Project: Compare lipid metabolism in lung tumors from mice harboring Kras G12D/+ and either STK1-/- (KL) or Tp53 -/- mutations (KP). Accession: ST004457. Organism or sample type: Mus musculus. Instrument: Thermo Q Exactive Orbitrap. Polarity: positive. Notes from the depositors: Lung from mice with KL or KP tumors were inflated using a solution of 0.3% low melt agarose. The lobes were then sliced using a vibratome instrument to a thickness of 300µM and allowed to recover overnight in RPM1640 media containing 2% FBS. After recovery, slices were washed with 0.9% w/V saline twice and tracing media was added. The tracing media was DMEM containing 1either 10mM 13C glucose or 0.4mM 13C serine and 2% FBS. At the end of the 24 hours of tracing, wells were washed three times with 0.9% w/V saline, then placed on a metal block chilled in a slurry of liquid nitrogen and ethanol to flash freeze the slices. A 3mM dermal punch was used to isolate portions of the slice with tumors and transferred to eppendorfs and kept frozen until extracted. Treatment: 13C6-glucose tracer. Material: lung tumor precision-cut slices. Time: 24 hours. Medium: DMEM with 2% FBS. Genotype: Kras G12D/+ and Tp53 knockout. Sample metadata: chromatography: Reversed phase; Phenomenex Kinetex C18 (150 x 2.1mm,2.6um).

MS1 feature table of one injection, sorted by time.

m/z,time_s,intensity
1244.784,654,1.4e6
775.517,654,8.6e5
907.530,654,8.2e5
785.473,654,7.2e5
888.558,655,5.9e6
761.515,655,4.7e6
785.542,655,2.3e6
862.624,655,2.2e6
944.769,655,2.1e6
953.835,655,1.5e6
693.516,655,1.4e6
768.517,655,1.3e6
751.567,655,1.3e6
793.498,655,1.2e6
844.614,655,1.1e6
916.600,655,1.1e6
1245.818,655,9.1e5
524.350,655,7.8e5
931.842,655,2.2e6
786.517,655,1.7e6
761.543,655,1.3e6
1209.745,655,1.2e6
744.517,655,1.1e6
880.774,655,7.3e5
566.418,656,2.3e6
877.795,656,1.7e6
796.548,656,1.4e6
892.600,656,3.2e6
994.785,656,1.7e6
1024.677,656,1.3e6
1251.837,656,9.1e5
634.480,657,4.3e6
928.832,657,3.7e6
794.722,657,2.9e6
639.497,657,1.9e6
763.521,657,1.8e6
652.528,657,1.6e6
1249.738,657,1.6e6
785.515,657,6.1e6
563.503,657,5.0e6
649.518,657,4.9e6
864.558,657,4.7e6
838.559,657,3.9e6
870.753,657,3.9e6
821.532,657,2.1e6
930.790,657,2.0e6
637.490,657,2.0e6
847.747,657,1.9e6
714.505,657,1.7e6
776.521,657,1.5e6
713.543,657,1.2e6
679.555,657,9.5e5
881.584,658,4.6e6
612.592,658,4.0e6
757.574,658,3.7e6
690.506,658,3.0e6
884.805,658,2.8e6
566.513,658,1.5e6
752.543,658,1.3e6
715.549,658,1.1e6
668.633,658,8.9e5
641.503,658,8.1e5
735.516,658,8.0e5
819.514,658,7.7e5
713.510,658,1.8e6
683.569,658,1.1e6
849.693,658,8.3e5
899.708,658,7.8e5
616.569,658,7.3e5
797.532,659,8.2e6
820.578,659,4.2e6
803.552,659,2.4e6
834.527,659,1.9e6
800.542,659,1.0e6
796.578,659,6.0e6
779.552,659,3.4e6
751.557,659,1.8e6
749.531,659,1.4e6
705.552,659,1.4e6
831.570,659,7.3e5
914.574,660,1.7e6
640.528,660,7.4e5
783.547,660,6.4e6
730.528,660,2.5e6
1451.030,660,1.2e6
691.510,660,1.2e6
897.547,660,1.1e6
655.547,660,8.2e5
705.596,661,6.6e6
704.592,661,4.6e6
700.487,661,3.4e6
637.518,661,2.7e6
887.583,661,1.4e6
814.542,661,9.2e5
787.559,661,8.7e5
764.524,661,7.3e5
811.529,661,1.8e6
617.532,661,1.0e6
891.534,661,9.9e5
929.593,661,7.8e5
1359.015,662,2.4e6
1356.005,662,2.0e6
849.548,662,1.5e6
893.584,662,1.5e6
513.536,662,9.1e5
911.564,662,8.2e5
613.518,662,8.6e6
731.531,662,7.0e6
890.574,662,4.7e6
873.547,662,3.5e6
886.579,662,3.0e6
707.602,662,2.5e6
837.641,662,1.6e6
703.496,662,1.2e6
866.575,662,1.2e6
854.645,662,1.0e6
785.554,662,7.6e5
755.531,663,4.3e6
616.528,663,2.5e6
821.552,663,1.9e6
561.524,663,1.5e6
588.534,663,9.3e5
867.535,663,8.1e5
696.474,664,2.4e6
576.586,665,7.3e6
570.566,665,5.5e6
580.600,665,4.5e6
575.583,665,4.0e6
1081.698,665,3.7e6
743.552,665,2.9e6
748.547,665,2.9e6
756.596,665,2.7e6
1401.016,665,2.1e6
760.609,665,1.7e6
739.571,665,1.6e6
1404.025,665,1.6e6
770.643,665,1.5e6
766.630,665,1.5e6
719.531,665,1.4e6
743.583,665,1.3e6
1407.035,665,1.3e6
751.518,665,1.3e6
1410.046,665,1.2e6
772.548,665,1.1e6
764.622,665,1.1e6
735.557,665,9.2e5
763.558,665,9.1e5
749.603,665,8.5e5
747.595,665,7.4e5
568.560,665,8.6e6
560.533,665,6.6e6
574.580,665,6.3e6
578.593,665,6.0e6
563.543,665,5.9e6
572.573,665,5.1e6
561.536,665,4.4e6
558.526,665,3.2e6
745.498,665,3.2e6
573.576,665,3.1e6
559.529,665,2.8e6
1452.045,665,2.5e6
726.526,665,2.2e6
582.606,665,2.0e6
613.271,665,2.0e6
754.589,665,1.9e6
741.575,665,1.5e6
752.582,665,1.3e6
751.610,665,1.1e6
745.590,665,9.1e5
755.623,665,8.7e5
750.577,665,7.9e5
729.536,666,6.8e6
1065.704,666,2.9e6
1446.026,666,2.5e6
649.401,666,1.7e6
776.579,666,1.3e6
737.564,666,1.3e6
584.613,666,9.0e5
1566.078,666,7.7e5
840.557,666,5.2e6
857.584,666,4.2e6
713.598,666,2.5e6
805.536,666,2.5e6
768.636,666,1.5e6
846.578,666,9.1e5
802.558,666,8.9e5
863.604,666,7.9e5
823.547,667,2.0e6
592.528,667,1.8e6
793.548,667,1.5e6
840.575,667,1.3e6
1560.057,667,1.3e6
749.551,667,1.2e6
1424.066,667,8.5e5
802.537,667,3.0e6
707.578,667,1.9e6
961.033,667,9.0e5
765.626,667,8.0e5
736.583,667,7.5e5
1033.733,668,5.7e6
589.518,668,5.6e6
711.592,668,3.0e6
709.584,668,2.9e6
657.234,668,2.4e6
787.528,668,2.4e6
816.574,668,2.3e6
841.560,668,2.2e6
723.539,668,2.1e6
1024.677,668,4.4e6
709.608,668,2.2e6
778.558,668,1.6e6
739.526,668,1.4e6
715.605,668,1.4e6
761.532,668,1.3e6
799.548,668,1.2e6
1032.727,668,8.9e5
810.527,669,3.8e6
1229.771,669,2.6e6
769.548,669,2.6e6
736.512,669,1.2e6
512.276,669,1.1e6
583.507,669,9.8e5
822.526,669,8.2e5
611.539,669,5.9e6
871.569,669,5.3e6
1042.737,669,1.3e6
799.530,669,7.8e5
786.527,670,3.0e6
726.595,670,1.7e6
659.511,670,1.4e6
1450.084,670,1.2e6
1472.041,670,8.2e5
679.448,670,3.9e6
778.597,670,2.1e6
771.576,670,2.0e6
585.545,670,2.0e6
731.612,670,1.6e6
600.596,670,1.2e6
1586.072,670,9.4e5
1511.101,670,8.9e5
588.555,671,8.3e6
1498.057,671,7.9e6
771.514,671,5.7e6
586.548,671,5.6e6
1504.077,671,4.6e6
596.582,671,3.3e6
584.541,671,3.0e6
727.598,671,2.3e6
723.585,671,2.2e6
765.585,671,2.1e6
786.625,671,2.0e6
767.591,671,1.7e6
777.535,671,1.5e6
936.626,671,1.3e6
606.615,671,1.0e6
768.517,671,8.4e5
1515.080,671,8.3e5
1427.031,671,7.6e5
1478.056,671,7.4e5
594.575,671,7.2e6
587.552,671,3.8e6
782.611,671,3.3e6
780.605,671,2.3e6
722.581,671,2.2e6
798.526,671,1.9e6
761.572,671,1.4e6
732.552,671,1.4e6
598.588,671,1.2e6
604.609,671,1.1e6
1520.037,671,9.0e5
1518.124,671,8.6e5
1613.092,671,8.4e5
605.612,671,7.4e5
1459.067,672,3.7e6
726.503,672,3.1e6
785.621,672,1.4e6
779.601,672,1.2e6
764.582,672,1.2e6
776.592,672,1.1e6
602.602,672,1.0e6
677.558,672,4.7e6
897.621,672,1.8e6
615.534,672,1.3e6
1666.109,672,1.1e6
1511.052,672,8.1e5
1408.036,673,3.0e6
1660.089,673,1.8e6
920.593,673,9.2e5
1643.111,673,7.9e5
931.600,673,8.4e6
937.623,673,9.5e5
763.558,673,7.3e5
914.573,674,5.7e6
830.553,674,5.1e6
777.573,674,3.1e6
1636.088,674,2.8e6
774.564,674,2.8e6
833.563,674,2.3e6
933.545,674,1.4e6
764.506,674,8.0e5
1612.088,674,1.1e6
531.462,674,1.1e6
832.561,674,9.9e5
852.553,675,3.2e6
739.558,675,2.3e6
1780.139,675,1.9e6
1791.146,675,1.3e6
889.619,675,1.3e6
935.614,675,7.8e5
883.600,676,8.6e6
1774.120,676,6.6e6
910.610,676,6.5e6
855.561,676,2.2e6
917.633,676,1.4e6
1649.082,676,1.3e6
930.838,676,1.3e6
900.607,676,1.3e6
1767.147,676,1.1e6
886.610,676,9.4e5
920.644,676,9.1e5
1591.078,676,8.3e5
1477.047,676,7.7e5
615.574,676,7.6e5
893.584,676,6.2e6
1750.121,676,3.0e6
640.577,676,2.4e6
734.568,676,2.2e6
641.581,676,2.1e6
583.323,676,1.9e6
736.547,676,1.7e6
635.560,676,1.6e6
662.475,676,1.6e6
913.619,677,4.4e6
896.594,677,3.7e6
741.564,677,3.1e6
871.757,677,2.6e6
740.562,677,2.5e6
642.584,677,2.1e6
738.554,677,1.9e6
638.571,677,1.8e6
745.577,677,1.8e6
644.591,677,1.6e6
899.779,677,1.5e6
743.541,677,1.2e6
984.894,677,1.2e6
603.292,677,1.1e6
686.511,677,1.1e6
903.617,677,9.7e5
1480.065,677,8.3e5
646.598,677,7.9e5
675.589,677,6.0e6
909.545,677,4.3e6
809.605,677,4.1e6
884.603,677,3.9e6
639.574,677,2.7e6
924.801,677,2.4e6
637.567,677,2.3e6
737.550,677,1.8e6
932.845,677,1.7e6
872.594,677,1.5e6
899.604,677,1.2e6
856.567,677,1.2e6
1651.092,677,1.1e6
531.547,677,1.1e6
893.826,677,9.1e5
860.805,677,8.8e5
822.563,677,8.6e5
765.536,678,2.6e6
903.810,678,2.4e6
927.810,678,2.0e6
786.563,678,1.8e6
636.564,678,1.6e6
735.571,678,1.1e6
831.560,678,4.3e6
787.567,678,3.0e6
900.801,678,2.4e6
791.580,678,2.4e6
512.197,678,2.2e6
513.537,678,1.5e6
692.593,678,1.4e6
794.553,678,1.1e6
926.808,678,9.4e5
649.400,679,1.8e6
1678.110,679,7.9e5
828.553,679,4.3e6
766.538,679,3.1e6
846.594,679,3.1e6
727.575,679,3.0e6
742.537,679,2.6e6
1723.099,679,2.3e6
785.560,679,2.0e6
1676.100,679,1.9e6
890.816,679,1.5e6
904.814,679,1.4e6
565.518,679,1.4e6
1650.086,679,1.3e6
568.528,679,1.1e6
798.564,679,1.1e6
1773.003,679,8.7e5
711.586,679,7.6e5
